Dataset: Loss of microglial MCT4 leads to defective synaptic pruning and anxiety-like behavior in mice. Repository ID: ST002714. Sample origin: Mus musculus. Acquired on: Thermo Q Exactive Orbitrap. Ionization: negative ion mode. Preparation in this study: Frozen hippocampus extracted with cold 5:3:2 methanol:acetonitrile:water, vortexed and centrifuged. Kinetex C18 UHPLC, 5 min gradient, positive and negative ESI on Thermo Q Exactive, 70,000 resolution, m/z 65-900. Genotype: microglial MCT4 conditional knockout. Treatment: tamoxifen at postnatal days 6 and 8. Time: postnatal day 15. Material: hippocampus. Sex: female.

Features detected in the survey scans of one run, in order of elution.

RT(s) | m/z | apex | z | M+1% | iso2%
230 | 234.819 | 6.1e4 | - | - | -
230 | 275.878 | 4.0e4 | - | - | -
230 | 374.805 | 3.0e4 | - | - | -
230 | 236.816 | 2.9e4 | - | - | -
230 | 136.990 | 2.3e4 | - | - | -
230 | 213.185 | 2.1e4 | - | - | -
230 | 184.985 | 2.0e4 | - | - | -
230 | 255.900 | 1.8e4 | - | - | -
230 | 235.819 | 1.7e4 | - | - | -
230 | 300.099 | 1.6e4 | - | - | -
230 | 375.804 | 1.5e4 | - | - | -
230 | 252.924 | 1.5e4 | - | - | -
230 | 455.776 | 1.3e4 | - | - | -
230 | 232.952 | 1.2e4 | - | - | -
230 | 200.858 | 1.2e4 | - | - | -
230 | 151.039 | 1.1e4 | - | - | -
230 | 173.008 | 1.1e4 | - | - | -
230 | 322.839 | 9.2e3 | - | - | -
230 | 117.931 | 9.1e3 | - | - | -
230 | 241.081 | 8.2e3 | - | - | -
230 | 99.044 | 7.9e3 | - | - | -
230 | 252.905 | 7.9e3 | - | - | -
231 | 450.839 | 3.2e4 | - | - | -
231 | 199.850 | 2.1e4 | - | - | -
231 | 350.861 | 1.8e4 | - | - | -
231 | 122.031 | 1.1e4 | - | - | -
231 | 100.990 | 9.5e3 | - | - | -
231 | 241.869 | 9.1e3 | - | - | -
231 | 226.995 | 9.0e3 | - | - | -
231 | 166.974 | 7.8e3 | - | - | -
232 | 192.910 | 9.5e4 | - | - | -
232 | 146.023 | 2.6e4 | - | - | -
232 | 112.954 | 9.0e3 | - | - | -
232 | 162.018 | 7.2e3 | - | - | -
232 | 314.838 | 1.2e4 | - | - | -
232 | 227.201 | 3.3e4 | - | - | -
232 | 275.872 | 2.1e4 | - | - | -
232 | 452.781 | 1.7e4 | - | - | -
232 | 234.913 | 1.2e4 | - | - | -
232 | 218.946 | 9.8e3 | - | - | -
232 | 335.797 | 6.1e3 | - | - | -
233 | 218.852 | 7.2e4 | - | - | -
233 | 297.827 | 3.8e4 | - | - | -
233 | 454.776 | 2.7e4 | - | - | -
233 | 426.022 | 2.6e4 | - | - | -
233 | 332.877 | 2.4e4 | - | - | -
233 | 293.836 | 2.3e4 | - | - | -
233 | 319.043 | 1.4e4 | - | - | -
233 | 259.818 | 1.1e4 | - | - | -
233 | 446.964 | 8.9e3 | - | - | -
233 | 403.008 | 8.6e3 | - | - | -
233 | 361.019 | 8.1e3 | - | - | -
233 | 90.026 | 8.0e3 | - | - | -
233 | 394.867 | 7.3e3 | - | - | -
233 | 276.894 | 6.8e3 | - | - | -
233 | 134.850 | 5.9e3 | - | - | -
233 | 133.013 | 1.0e5 | - | - | -
233 | 135.944 | 6.9e4 | - | - | -
233 | 178.883 | 5.4e4 | - | - | -
233 | 175.043 | 2.1e4 | - | - | -
233 | 132.945 | 2.1e4 | - | - | -
233 | 377.013 | 1.8e4 | - | - | -
233 | 318.777 | 1.8e4 | - | - | -
233 | 180.899 | 1.8e4 | - | - | -
233 | 338.988 | 1.8e4 | - | - | -
233 | 144.976 | 1.7e4 | - | - | -
233 | 240.858 | 1.3e4 | - | - | -
233 | 354.826 | 6.8e3 | - | - | -
234 | 372.808 | 5.6e4 | 1 | 39 | -
234 | 374.796 | 2.9e4 | - | - | -
234 | 394.755 | 2.5e4 | - | - | -
234 | 318.836 | 1.4e4 | - | - | -
234 | 270.931 | 1.1e4 | - | - | -
234 | 200.942 | 1.1e4 | - | - | -
234 | 278.809 | 7.0e3 | - | - | -
234 | 136.897 | 3.8e4 | - | - | -
234 | 442.016 | 1.4e4 | - | - | -
234 | 261.025 | 7.5e3 | - | - | -
234 | 306.076 | 7.3e3 | - | - | -
234 | 138.066 | 6.5e3 | - | - | -
234 | 227.004 | 6.4e3 | - | - | -
234 | 176.935 | 8.5e4 | - | - | -
234 | 194.945 | 7.5e4 | - | - | -
234 | 346.055 | 7.4e4 | 1 | 15 | -
234 | 171.005 | 6.0e4 | - | - | -
234 | 317.779 | 4.7e4 | - | - | -
234 | 132.029 | 4.4e4 | - | - | -
234 | 197.894 | 4.4e4 | - | - | -
234 | 285.083 | 4.3e4 | - | - | -
234 | 362.050 | 3.3e4 | - | - | -
234 | 376.799 | 2.5e4 | - | - | -
234 | 314.784 | 2.4e4 | - | - | -
234 | 323.028 | 2.3e4 | - | - | -
234 | 98.972 | 1.9e4 | - | - | -
234 | 445.016 | 1.4e4 | - | - | -
234 | 232.939 | 1.3e4 | - | - | -
234 | 110.984 | 1.3e4 | - | - | -
234 | 236.861 | 1.2e4 | - | - | -
234 | 92.032 | 1.1e4 | - | - | -
234 | 317.837 | 9.9e3 | - | - | -
234 | 241.860 | 8.9e3 | - | - | -
234 | 134.902 | 8.6e3 | - | - | -
234 | 142.981 | 8.4e3 | - | - | -
234 | 216.842 | 8.4e3 | - | - | -
234 | 302.826 | 7.1e3 | - | - | -
234 | 242.866 | 7.0e3 | - | - | -
234 | 200.850 | 6.6e3 | - | - | -
234 | 93.027 | 6.4e3 | - | - | -
235 | 191.019 | 8.2e4 | 1 | 7 | -
235 | 254.913 | 2.2e4 | - | - | -
235 | 276.820 | 2.1e4 | - | - | -
235 | 242.859 | 2.0e4 | - | - | -
235 | 320.837 | 1.9e4 | - | - | -
235 | 229.011 | 1.9e4 | - | - | -
235 | 348.043 | 1.9e4 | - | - | -
235 | 175.945 | 1.9e4 | - | - | -
235 | 237.988 | 1.8e4 | - | - | -
235 | 215.859 | 1.7e4 | - | - | -
235 | 234.941 | 1.7e4 | - | - | -
235 | 322.044 | 1.1e4 | - | - | -
235 | 274.966 | 1.0e4 | - | - | -
235 | 395.756 | 9.5e3 | - | - | -
235 | 277.820 | 8.6e3 | - | - | -
235 | 134.942 | 8.0e3 | - | - | -
235 | 230.529 | 7.9e3 | - | - | -
235 | 339.002 | 5.1e3 | - | - | -
235 | 259.022 | 4.2e4 | - | - | -
235 | 239.936 | 1.1e4 | - | - | -
235 | 316.836 | 7.4e3 | - | - | -
235 | 117.931 | 6.4e3 | - | - | -
236 | 136.897 | 3.1e4 | - | - | -
236 | 96.965 | 1.9e4 | - | - | -
237 | 244.939 | 2.7e4 | - | - | -
237 | 135.029 | 1.7e4 | - | - | -
237 | 158.924 | 1.0e4 | - | - | -
237 | 97.974 | 8.6e3 | - | - | -
237 | 338.066 | 7.2e3 | - | - | -
237 | 198.893 | 7.1e3 | - | - | -
237 | 236.957 | 6.9e3 | - | - | -
239 | 65.013 | 9.4e4 | - | - | -
239 | 96.971 | 1.4e4 | - | - | -
239 | 125.899 | 1.1e4 | - | - | -
239 | 271.971 | 6.7e3 | - | - | -
239 | 118.917 | 6.0e3 | - | - | -
239 | 134.071 | 4.9e3 | - | - | -
239 | 228.063 | 4.3e3 | - | - | -
239 | 273.966 | 8.2e4 | - | - | -
239 | 136.897 | 2.1e4 | - | - | -
239 | 288.929 | 1.6e4 | - | - | -
239 | 176.942 | 1.5e4 | - | - | -
239 | 239.860 | 1.1e4 | - | - | -
239 | 241.059 | 8.6e3 | - | - | -
239 | 97.974 | 8.6e3 | - | - | -
239 | 102.054 | 6.1e3 | - | - | -
239 | 119.923 | 5.9e3 | - | - | -
239 | 145.031 | 5.7e3 | - | - | -
239 | 237.915 | 5.2e3 | - | - | -
239 | 137.023 | 5.1e3 | - | - | -
239 | 306.990 | 5.0e3 | - | - | -
239 | 162.099 | 4.7e3 | - | - | -
239 | 176.044 | 4.5e3 | - | - | -
240 | 298.818 | 1.0e4 | - | - | -
240 | 306.939 | 5.3e3 | - | - | -
240 | 95.951 | 4.1e3 | - | - | -
240 | 244.861 | 7.7e3 | - | - | -
240 | 256.820 | 5.9e3 | - | - | -
242 | 125.899 | 9.1e3 | - | - | -
242 | 354.880 | 5.0e3 | - | - | -
242 | 173.008 | 4.6e3 | - | - | -
242 | 126.904 | 3.7e3 | - | - | -
242 | 142.977 | 5.1e3 | - | - | -
243 | 116.932 | 3.5e4 | - | - | -
243 | 311.013 | 4.4e3 | - | - | -
243 | 376.856 | 2.8e3 | - | - | -
243 | 144.976 | 1.6e4 | - | - | -
243 | 154.994 | 5.4e3 | - | - | -
243 | 353.882 | 4.1e3 | - | - | -
243 | 216.944 | 3.5e3 | - | - | -
244 | 403.008 | 4.9e3 | - | - | -
244 | 394.866 | 3.8e3 | - | - | -
244 | 201.112 | 3.8e3 | - | - | -
245 | 116.932 | 2.4e4 | - | - | -
245 | 142.974 | 1.3e4 | - | - | -
245 | 319.918 | 3.9e3 | - | - | -
245 | 109.039 | 9.6e4 | - | - | -
245 | 193.910 | 5.2e3 | - | - | -
245 | 85.006 | 4.6e3 | - | - | -
245 | 233.154 | 3.6e3 | - | - | -
246 | 356.881 | 7.5e3 | - | - | -
246 | 144.110 | 4.5e3 | - | - | -
246 | 197.909 | 4.2e3 | - | - | -
246 | 125.059 | 3.9e3 | - | - | -
246 | 158.949 | 8.5e3 | - | - | -
246 | 350.883 | 5.2e3 | - | - | -
247 | 337.796 | 7.7e4 | - | - | -
247 | 334.797 | 7.0e4 | 1 | 17 | 70
247 | 339.796 | 6.3e4 | - | - | -
247 | 194.914 | 1.4e4 | - | - | -
247 | 94.982 | 1.3e4 | - | - | -
247 | 147.066 | 7.8e3 | - | - | -
247 | 396.761 | 5.6e3 | - | - | -
247 | 218.946 | 3.5e3 | - | - | -
247 | 338.794 | 9.1e4 | - | - | -
247 | 194.896 | 1.4e4 | - | - | -
247 | 398.761 | 9.6e3 | - | - | -
247 | 399.762 | 6.5e3 | - | - | -
247 | 292.890 | 6.3e3 | - | - | -
247 | 140.034 | 3.9e3 | - | - | -
247 | 192.077 | 3.4e3 | - | - | -
248 | 107.035 | 2.4e4 | - | - | -
248 | 194.917 | 5.1e3 | - | - | -
248 | 397.762 | 8.7e3 | - | - | -
248 | 394.764 | 8.1e3 | - | - | -
249 | 82.039 | 6.2e4 | - | - | -
249 | 400.762 | 1.4e4 | - | - | -
249 | 116.932 | 1.3e4 | - | - | -
249 | 317.922 | 1.1e4 | - | - | -
249 | 210.930 | 6.3e3 | - | - | -
249 | 290.893 | 6.0e3 | - | - | -
249 | 402.764 | 5.3e3 | - | - | -
249 | 242.867 | 4.4e3 | - | - | -
249 | 212.925 | 4.2e3 | - | - | -
249 | 116.958 | 4.0e3 | - | - | -
249 | 194.896 | 1.3e4 | - | - | -
249 | 292.899 | 4.1e3 | - | - | -
249 | 177.948 | 3.5e3 | - | - | -
249 | 294.885 | 3.3e3 | - | - | -
250 | 194.897 | 1.0e4 | - | - | -
250 | 318.847 | 4.2e3 | - | - | -
250 | 130.058 | 2.9e3 | - | - | -
250 | 184.889 | 2.8e3 | - | - | -
250 | 273.883 | 3.0e4 | - | - | -
250 | 157.051 | 9.3e3 | - | - | -
250 | 96.971 | 5.7e3 | - | - | -
250 | 235.953 | 5.5e3 | - | - | -
251 | 162.066 | 9.3e3 | - | - | -
251 | 270.888 | 8.4e3 | - | - | -
251 | 122.974 | 8.3e3 | - | - | -
251 | 236.887 | 7.6e3 | - | - | -
251 | 276.942 | 6.5e3 | - | - | -
251 | 189.077 | 5.0e3 | - | - | -
251 | 171.076 | 4.4e3 | - | - | -
251 | 117.044 | 3.7e3 | - | - | -
252 | 164.956 | 4.5e4 | - | - | -
252 | 178.972 | 4.3e4 | - | - | -
252 | 214.939 | 1.8e4 | - | - | -
252 | 145.051 | 1.6e4 | - | - | -
252 | 178.978 | 1.5e4 | - | - | -
252 | 136.961 | 1.4e4 | - | - | -
252 | 200.954 | 1.2e4 | - | - | -
252 | 121.050 | 1.2e4 | - | - | -
252 | 116.933 | 1.1e4 | - | - | -
252 | 131.035 | 1.1e4 | - | - | -
252 | 175.062 | 9.0e3 | - | - | -
252 | 184.915 | 8.1e3 | - | - | -
252 | 171.066 | 7.7e3 | - | - | -
252 | 369.021 | 7.2e3 | - | - | -
252 | 144.055 | 7.2e3 | - | - | -
252 | 116.024 | 6.9e3 | - | - | -
252 | 207.998 | 6.7e3 | - | - | -
252 | 274.906 | 6.7e3 | - | - | -
252 | 160.050 | 6.0e3 | - | - | -
252 | 180.951 | 6.0e3 | - | - | -
252 | 314.927 | 5.8e3 | - | - | -
252 | 157.920 | 4.2e3 | - | - | -
252 | 186.876 | 4.2e3 | - | - | -
252 | 94.039 | 3.7e3 | - | - | -
252 | 145.889 | 3.3e3 | - | - | -
252 | 166.993 | 5.2e4 | - | - | -
252 | 142.019 | 5.1e4 | - | - | -
252 | 162.959 | 5.1e4 | - | - | -
252 | 204.970 | 3.5e4 | - | - | -
252 | 190.954 | 3.5e4 | - | - | -
252 | 156.954 | 3.4e4 | - | - | -
252 | 184.949 | 3.1e4 | - | - | -
252 | 218.949 | 2.9e4 | - | - | -
252 | 188.938 | 2.7e4 | - | - | -
252 | 240.945 | 2.7e4 | - | - | -
252 | 232.965 | 2.5e4 | - | - | -
252 | 246.981 | 1.7e4 | - | - | -
252 | 178.902 | 1.6e4 | - | - | -
252 | 194.988 | 1.5e4 | - | - | -
252 | 223.019 | 1.5e4 | - | - | -
252 | 122.966 | 1.3e4 | - | - | -
252 | 220.913 | 1.1e4 | - | - | -
252 | 163.061 | 1.1e4 | - | - | -
252 | 206.897 | 1.1e4 | - | - | -
252 | 144.922 | 1.0e4 | - | - | -
252 | 177.982 | 9.8e3 | - | - | -
252 | 244.970 | 8.9e3 | - | - | -
252 | 259.853 | 8.6e3 | - | - | -
252 | 164.977 | 8.4e3 | - | - | -
252 | 186.938 | 8.3e3 | - | - | -
252 | 270.942 | 8.1e3 | - | - | -
252 | 102.955 | 8.0e3 | - | - | -
252 | 236.921 | 7.4e3 | - | - | -
252 | 108.055 | 7.3e3 | - | - | -
252 | 246.960 | 7.0e3 | - | - | -
252 | 224.915 | 6.1e3 | - | - | -
252 | 154.011 | 5.5e3 | - | - | -
252 | 261.853 | 5.4e3 | - | - | -
252 | 222.014 | 5.3e3 | - | - | -
252 | 258.942 | 5.3e3 | - | - | -
252 | 234.981 | 5.3e3 | - | - | -
252 | 154.927 | 5.1e3 | - | - | -
252 | 300.953 | 5.1e3 | - | - | -
252 | 268.924 | 5.1e3 | - | - | -
252 | 291.007 | 4.7e3 | - | - | -
252 | 222.926 | 4.6e3 | - | - | -
252 | 264.854 | 4.2e3 | - | - | -
252 | 151.039 | 4.2e3 | - | - | -
252 | 264.916 | 4.1e3 | - | - | -
252 | 234.932 | 4.0e3 | - | - | -
252 | 136.039 | 3.8e3 | - | - | -
252 | 164.020 | 3.3e3 | - | - | -
252 | 351.860 | 3.1e3 | - | - | -
253 | 181.008 | 3.5e4 | - | - | -
253 | 156.920 | 2.8e4 | - | - | -
253 | 182.988 | 1.7e4 | - | - | -
253 | 209.003 | 1.4e4 | - | - | -
253 | 118.950 | 1.4e4 | - | - | -
253 | 142.995 | 1.3e4 | - | - | -
253 | 116.971 | 9.3e3 | - | - | -
253 | 168.972 | 8.3e3 | - | - | -
253 | 144.976 | 7.1e3 | - | - | -
253 | 146.071 | 6.9e3 | - | - | -
253 | 200.910 | 6.3e3 | - | - | -
253 | 180.972 | 6.2e3 | - | - | -
253 | 138.997 | 6.2e3 | - | - | -
253 | 260.975 | 6.0e3 | - | - | -
253 | 151.061 | 4.7e3 | - | - | -
253 | 244.874 | 4.7e3 | - | - | -
253 | 282.957 | 3.8e3 | - | - | -
253 | 220.965 | 3.4e3 | - | - | -
253 | 152.977 | 3.6e4 | - | - | -
253 | 198.965 | 2.1e4 | - | - | -
253 | 228.931 | 1.9e4 | - | - | -
253 | 138.909 | 9.2e3 | - | - | -
253 | 150.961 | 7.0e3 | - | - | -
253 | 198.931 | 6.4e3 | - | - | -
253 | 128.958 | 6.0e3 | - | - | -
254 | 258.986 | 6.2e3 | - | - | -
254 | 254.961 | 4.1e4 | - | - | -
254 | 200.944 | 1.4e4 | - | - | -
254 | 196.928 | 1.3e4 | - | - | -
254 | 168.027 | 1.3e4 | - | - | -
254 | 164.963 | 1.2e4 | - | - | -
254 | 262.852 | 1.2e4 | - | - | -
254 | 128.979 | 9.8e3 | - | - | -
254 | 184.874 | 9.2e3 | - | - | -
254 | 143.020 | 8.8e3 | - | - | -
254 | 230.955 | 7.0e3 | - | - | -
254 | 256.854 | 6.7e3 | - | - | -
254 | 256.957 | 6.5e3 | - | - | -
254 | 181.875 | 6.4e3 | - | - | -
254 | 262.927 | 5.7e3 | - | - | -
254 | 276.991 | 4.7e3 | - | - | -
254 | 173.045 | 4.1e3 | - | - | -
254 | 213.185 | 4.0e3 | - | - | -
254 | 195.938 | 3.9e3 | - | - | -
254 | 176.928 | 3.9e3 | - | - | -
254 | 300.912 | 3.9e3 | - | - | -
254 | 236.015 | 3.3e3 | - | - | -
255 | 166.956 | 8.4e3 | - | - | -
255 | 196.022 | 8.4e3 | - | - | -
255 | 260.852 | 8.0e3 | - | - | -
255 | 178.876 | 7.4e3 | - | - | -
255 | 182.874 | 7.2e3 | - | - | -
255 | 142.981 | 7.0e3 | - | - | -
255 | 278.931 | 6.9e3 | - | - | -
255 | 190.887 | 6.5e3 | - | - | -
255 | 196.935 | 4.7e3 | - | - | -
255 | 180.874 | 4.3e3 | - | - | -
255 | 187.888 | 4.0e3 | - | - | -
255 | 322.873 | 3.6e3 | - | - | -
255 | 302.845 | 3.4e3 | - | - | -
255 | 177.986 | 2.8e3 | - | - | -
255 | 136.050 | 3.8e4 | - | - | -
255 | 145.086 | 4.4e3 | - | - | -
255 | 174.933 | 4.0e3 | - | - | -
255 | 147.029 | 3.7e3 | - | - | -
256 | 95.979 | 9.5e4 | - | - | -
256 | 158.943 | 6.5e3 | - | - | -
256 | 115.002 | 6.1e3 | - | - | -
256 | 155.106 | 4.2e3 | - | - | -
256 | 254.906 | 4.1e3 | - | - | -
256 | 272.922 | 3.3e3 | - | - | -
256 | 163.966 | 9.4e3 | - | - | -
256 | 258.852 | 4.2e3 | - | - | -
256 | 199.133 | 3.3e3 | - | - | -
256 | 227.004 | 3.3e3 | - | - | -
256 | 158.896 | 2.8e3 | - | - | -
257 | 96.044 | 3.9e3 | - | - | -
257 | 140.977 | 3.2e3 | - | - | -
258 | 149.034 | 3.7e3 | - | - | -
259 | 116.958 | 3.7e3 | - | - | -
260 | 115.002 | 5.7e3 | - | - | -
260 | 158.897 | 2.9e3 | - | - | -
260 | 123.030 | 2.8e3 | - | - | -
261 | 136.039 | 4.2e3 | - | - | -
